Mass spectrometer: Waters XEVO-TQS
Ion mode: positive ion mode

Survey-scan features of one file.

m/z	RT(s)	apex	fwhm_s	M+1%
116.775	11	2.0e6	8	-
127.341	15	2.9e6	12	-
221.668	15	2.9e6	10	-
84.626	15	2.8e6	18	-
126.125	15	2.7e6	22	-
85.715	15	2.5e6	12	-
158.336	15	2.0e6	10	-
195.349	15	1.6e6	16	-
128.942	17	5.2e7	12	-
129.007	17	5.2e7	8	-
129.071	17	5.0e7	10	-
128.750	17	4.8e7	12	-
129.135	17	4.8e7	6	-
128.814	17	4.8e7	6	-
128.686	17	4.6e7	10	-
128.878	17	4.6e7	8	-
129.199	17	4.1e7	6	-
129.263	17	3.0e7	10	-
128.430	17	2.2e7	12	-
129.391	17	8.7e6	8	-
128.366	17	6.5e6	16	-
144.440	17	3.4e6	12	-
234.923	17	3.2e6	8	-
235.243	17	2.6e6	33	-
147.194	17	2.3e6	27	-
178.828	19	2.5e6	47	-
146.937	19	2.2e6	39	-
169.094	19	2.2e6	29	-
146.873	19	2.2e6	18	-
130.415	19	1.8e6	27	-
100.765	21	3.2e6	20	-
132.849	21	2.8e6	20	-
145.529	21	2.6e6	12	-
134.194	21	2.4e6	37	-
85.267	21	2.3e6	27	-
132.016	21	2.2e6	14	-
157.055	21	2.0e6	16	-
187.217	21	2.0e6	24	-
141.302	21	2.0e6	16	-
194.901	21	1.8e6	10	-
178.636	21	1.8e6	37	-
142.070	21	1.7e6	24	-
199.384	23	2.1e6	24	-
127.213	23	2.0e6	8	-
194.389	23	2.0e6	47	-
199.512	23	1.9e6	18	-
68.744	23	1.9e6	12	-
163.203	25	2.4e6	37	-
158.592	25	2.3e6	18	-
158.080	25	2.3e6	10	-
175.178	25	2.0e6	12	-
69.256	25	1.9e6	16	-
157.119	28	2.0e6	16	-
156.031	28	2.0e6	12	-
219.234	28	1.7e6	12	-
157.312	28	1.7e6	16	-
86.035	30	3.1e6	73	-
195.029	30	2.0e6	27	-
171.528	30	2.0e6	10	-
224.549	30	1.8e6	12	-
125.228	32	2.4e6	27	-
100.701	32	2.0e6	20	-
86.548	32	1.9e6	14	-
100.637	32	1.6e6	16	-
133.681	32	1.6e6	12	-
199.448	34	3.3e6	39	-
173.961	34	2.4e6	35	-
174.153	34	2.2e6	18	-
157.632	34	2.2e6	27	-
235.179	34	2.2e6	24	-
144.440	34	2.0e6	18	-
161.858	34	1.7e6	10	-
87.444	36	2.6e6	35	-
160.193	36	2.6e6	14	-
116.839	36	2.2e6	10	-
113.765	36	2.2e6	12	-
221.668	36	1.9e6	16	-
179.148	38	2.4e6	22	-
175.050	38	2.2e6	39	-
194.005	38	2.2e6	24	-
142.647	38	2.0e6	24	-
179.084	38	1.9e6	18	-
181.838	40	3.4e6	61	-
88.405	40	2.7e6	45	-
179.340	40	2.4e6	16	-
194.261	40	2.4e6	16	-
134.002	40	1.9e6	18	-
112.228	40	1.6e6	16	-
113.829	42	3.0e6	18	-
133.938	42	2.2e6	31	-
149.371	42	2.2e6	31	-
68.808	42	2.1e6	53	-
132.080	42	1.8e6	22	-
171.912	42	1.6e6	14	-
194.197	44	2.6e6	39	-
69.256	44	2.1e6	16	-
162.306	44	2.0e6	24	-
156.991	46	2.4e6	22	-
147.001	46	2.1e6	18	-
133.297	46	1.9e6	14	-
117.287	48	2.9e6	41	-
163.075	48	1.9e6	14	-
182.286	50	2.6e6	37	-
218.914	50	2.2e6	33	-
293.384	52	2.2e6	35	-
293.448	52	2.1e6	18	-
85.331	52	1.8e6	14	-
171.656	52	1.7e6	12	-
175.114	54	2.5e6	33	-
235.307	54	2.5e6	16	-
160.129	54	1.9e6	14	-
189.138	54	1.7e6	20	-
194.325	56	2.5e6	22	-
84.434	56	2.2e6	33	-
218.850	56	2.0e6	14	-
162.371	58	2.7e6	18	-
159.233	58	2.5e6	51	-
161.538	58	2.3e6	39	-
129.583	58	1.9e6	22	-
159.937	58	1.8e6	24	-
115.110	58	1.6e6	24	-
195.221	60	2.8e6	10	-
128.430	60	2.5e6	16	-
209.181	60	2.4e6	14	-
83.538	62	2.9e6	22	-
126.829	64	3.0e6	35	-
132.016	64	2.4e6	24	-
162.114	64	2.2e6	12	-
86.355	64	2.2e6	24	-
127.341	64	2.1e6	10	-
219.234	64	2.0e6	14	-
131.568	64	1.7e6	24	-
149.947	66	3.6e6	104	-
84.818	66	3.6e6	100	-
100.637	66	2.5e6	20	-
178.956	66	2.5e6	27	-
127.021	68	4.9e6	57	-
160.001	68	3.2e6	10	-
116.070	68	2.4e6	24	-
68.936	68	2.4e6	31	-
170.119	68	1.7e6	14	-
126.189	70	5.2e6	24	-
126.125	70	4.6e6	63	-
127.213	70	4.2e6	20	-
126.893	70	3.8e6	37	-
85.779	70	3.1e6	18	-
181.774	70	2.9e6	18	-
116.711	70	2.9e6	61	-
125.228	70	2.8e6	20	-
149.627	70	2.8e6	22	-
126.765	70	2.4e6	33	-
126.701	70	2.3e6	8	-
222.436	70	2.1e6	29	-
150.267	72	4.2e6	71	-
198.935	72	3.5e6	12	-
100.701	72	3.1e6	31	-
85.843	72	3.0e6	41	-
199.319	72	2.9e6	41	-
100.765	72	2.9e6	37	-
69.128	72	2.8e6	49	-
101.341	72	2.4e6	37	-
132.849	72	2.0e6	31	-
142.903	74	4.5e6	18	-
125.740	74	4.0e6	57	-
133.809	74	3.9e6	29	-
112.612	74	3.6e6	14	-
179.020	74	3.1e6	49	-
128.430	74	3.0e6	16	-
181.646	74	2.9e6	27	-
142.070	74	2.8e6	20	-
148.538	74	2.7e6	39	-
142.199	74	2.7e6	33	-
101.533	74	2.5e6	37	-
138.997	74	2.5e6	29	-
140.726	74	2.3e6	27	-
86.676	76	5.6e6	63	-
223.717	76	5.4e6	47	-
125.036	76	3.6e6	10	-
86.099	76	3.6e6	20	-
130.415	76	3.3e6	22	-
97.114	76	3.1e6	24	-
142.775	76	3.0e6	33	-
157.824	76	2.9e6	20	-
112.164	76	2.7e6	10	-
140.982	76	2.7e6	16	-
157.888	76	2.5e6	33	-
146.233	76	2.4e6	8	-
173.833	76	1.9e6	12	-
224.101	79	7.0e6	53	-
117.095	79	3.9e6	33	-
113.701	79	3.7e6	53	-
223.589	79	3.7e6	53	-
179.148	79	3.4e6	16	-
100.445	79	3.4e6	39	-
126.445	79	2.9e6	27	-
128.750	79	2.7e6	20	-
131.184	81	1.8e7	29	-
224.229	81	6.9e6	35	-
224.421	81	6.4e6	47	-
109.218	81	3.2e6	16	-
118.376	81	3.0e6	20	-
130.992	83	1.8e7	27	-
130.800	83	1.8e7	33	-
130.864	83	1.7e7	53	-
130.928	83	1.6e7	33	-
131.120	83	1.6e7	31	-
131.376	83	1.2e7	29	-
224.293	83	7.9e6	37	-
131.440	83	7.7e6	18	-
223.845	83	6.9e6	33	-
125.869	83	6.3e6	57	-
125.933	83	6.1e6	29	-
83.922	83	5.9e6	47	-
126.061	83	5.0e6	67	-
125.997	83	4.9e6	29	-
125.676	83	4.4e6	27	-
223.653	83	4.0e6	47	-
133.745	83	4.0e6	55	-
85.075	83	3.9e6	73	-
142.839	83	3.2e6	57	-
143.223	83	3.1e6	59	-
117.287	83	3.0e6	12	-
116.775	83	2.9e6	59	-
193.941	83	2.7e6	37	-
97.819	83	2.7e6	24	-
132.080	83	2.5e6	24	-
97.050	83	2.4e6	12	-
87.124	85	5.9e6	63	-
223.781	85	5.7e6	43	-
133.873	85	5.1e6	41	-
134.194	85	4.1e6	59	-
134.258	85	3.9e6	22	-
129.711	85	3.8e6	63	-
134.002	85	3.6e6	43	-
177.547	85	2.7e6	16	-
224.613	85	2.4e6	35	-
96.858	85	2.3e6	10	-
223.973	87	8.5e6	31	-
224.037	87	7.2e6	45	-
223.909	87	7.1e6	53	-
224.357	87	6.8e6	47	-
133.938	87	4.7e6	18	-
129.071	87	3.9e6	45	-
140.854	87	3.7e6	16	-
100.957	87	3.6e6	47	-
178.572	87	3.5e6	24	-
116.839	87	3.1e6	41	-
129.199	87	3.1e6	14	-
100.637	87	3.0e6	12	-
174.025	87	2.8e6	29	-
198.871	87	2.5e6	61	-
239.213	89	6.4e6	14	-
239.405	89	5.1e6	14	-
100.829	89	4.4e6	55	-
134.130	89	4.2e6	39	-
133.681	89	3.9e6	29	-
238.637	89	3.5e6	12	-
133.617	89	3.2e6	10	-
169.158	89	3.2e6	20	-
101.341	89	3.0e6	35	-
193.876	89	2.7e6	12	-
131.248	91	1.9e7	27	-
130.736	91	1.3e7	53	-
239.149	91	1.1e7	10	-
239.277	91	8.8e6	10	-
239.085	91	8.1e6	12	-
239.341	91	8.1e6	10	-
239.469	91	8.0e6	10	-
238.957	91	7.7e6	12	-
238.893	91	6.4e6	14	-
239.021	91	6.1e6	16	-
238.829	91	6.1e6	18	-
238.765	91	5.8e6	16	-
238.701	91	5.3e6	22	-
149.819	91	4.6e6	80	-
134.322	91	4.3e6	16	-
149.883	91	4.1e6	216	-
114.341	91	4.0e6	53	-
101.085	91	3.8e6	39	-
134.066	91	3.7e6	41	-
130.479	91	3.7e6	14	-
150.331	91	3.7e6	175	-
117.736	91	3.5e6	27	-
85.267	91	3.4e6	59	-
170.183	91	3.2e6	14	-
179.084	91	2.9e6	100	-
113.573	91	2.8e6	16	-
148.026	91	2.8e6	27	-
199.448	91	2.2e6	29	-
113.829	93	4.7e6	43	-
131.504	93	4.5e6	27	-
84.690	93	3.1e6	43	-
69.000	93	2.9e6	98	-
124.780	93	2.6e6	16	-
227.239	95	8.1e7	8	-
227.110	95	7.9e7	8	-
227.175	95	7.9e7	8	-
227.303	95	7.6e7	8	-
227.046	95	7.6e7	8	-
226.982	95	7.5e7	8	-
226.918	95	7.4e7	8	-
227.367	95	6.9e7	8	-
226.854	95	6.4e7	8	-
227.431	95	5.9e7	8	-
226.790	95	5.8e7	8	-
226.726	95	5.4e7	8	-
227.495	95	5.0e7	8	-
226.662	95	4.2e7	8	-
227.559	95	2.9e7	10	-
226.598	95	1.7e7	8	-
228.199	95	1.5e7	10	-
227.623	95	1.5e7	10	-
227.687	95	1.3e7	10	-
228.071	95	1.3e7	8	-
228.263	95	1.1e7	12	-
228.007	95	1.1e7	14	-
228.327	95	1.0e7	12	-
227.815	95	1.0e7	12	-
228.135	95	9.5e6	12	-
228.455	95	9.4e6	8	-
228.391	95	8.9e6	10	-
227.879	95	8.8e6	10	-
227.751	95	7.3e6	10	-
100.893	95	4.6e6	57	-
101.149	95	4.4e6	69	-
101.021	95	4.4e6	59	-
133.169	95	3.2e6	33	-
179.212	95	3.2e6	63	-
179.340	95	2.5e6	14	-
87.252	97	7.7e6	43	-
113.061	97	7.4e6	51	-
112.100	97	6.8e6	31	-
113.125	97	6.7e6	41	-
111.908	97	6.6e6	41	-
114.021	97	6.5e6	53	-
113.253	97	6.3e6	29	-
112.997	97	6.3e6	33	-
111.972	97	6.2e6	22	-
112.868	97	5.8e6	55	-
113.893	97	5.8e6	55	-
112.804	97	5.5e6	39	-
113.957	97	5.4e6	45	-
112.932	97	5.3e6	47	-
112.036	97	5.2e6	39	-
112.292	97	5.1e6	61	-
111.844	97	4.8e6	63	-
113.317	97	4.7e6	80	-
112.740	97	4.4e6	55	-
111.716	97	4.3e6	41	-
113.765	97	4.2e6	124	-
198.999	97	3.5e6	90	-
133.105	97	3.1e6	22	-
158.208	97	2.9e6	16	-
148.602	97	2.9e6	12	-
87.572	97	2.9e6	29	-
132.849	97	2.8e6	16	-
108.962	97	2.7e6	22	-
131.312	99	1.5e7	27	-
282.947	99	8.8e6	10	-
114.085	99	6.0e6	37	-
114.213	99	5.5e6	67	-
86.612	99	4.5e6	73	-
112.676	99	3.9e6	45	-
84.882	99	3.3e6	75	-
114.405	99	2.9e6	35	-
178.956	99	2.8e6	33	-
100.765	99	2.5e6	31	-
283.267	101	1.3e7	10	-
283.075	101	1.2e7	10	-
283.139	101	1.2e7	8	-
283.203	101	1.2e7	12	-
283.331	101	1.1e7	12	-
283.011	101	1.1e7	10	-
282.883	101	9.4e6	8	-
282.755	101	8.8e6	8	-
195.093	101	7.5e6	12	-
195.029	101	7.1e6	16	-
195.157	101	7.1e6	12	-
194.645	101	6.7e6	10	-
194.837	101	6.4e6	37	-
194.773	101	6.3e6	18	-
149.691	101	4.0e6	90	-
113.637	101	3.6e6	53	-
150.395	101	3.2e6	49	-
85.010	101	2.9e6	55	-
141.110	101	2.7e6	33	-
195.221	103	1.0e7	10	-
194.965	103	9.4e6	12	-
195.285	103	8.4e6	12	-
194.901	103	8.2e6	16	-
194.709	103	7.1e6	12	-
195.349	103	7.0e6	14	-
195.413	103	5.1e6	24	-
114.149	103	5.0e6	53	-
150.203	103	4.4e6	84	-
194.581	103	3.8e6	10	-
168.902	103	3.6e6	18	-
141.878	103	2.9e6	63	-
194.389	103	2.7e6	12	-
169.991	103	2.5e6	18	-
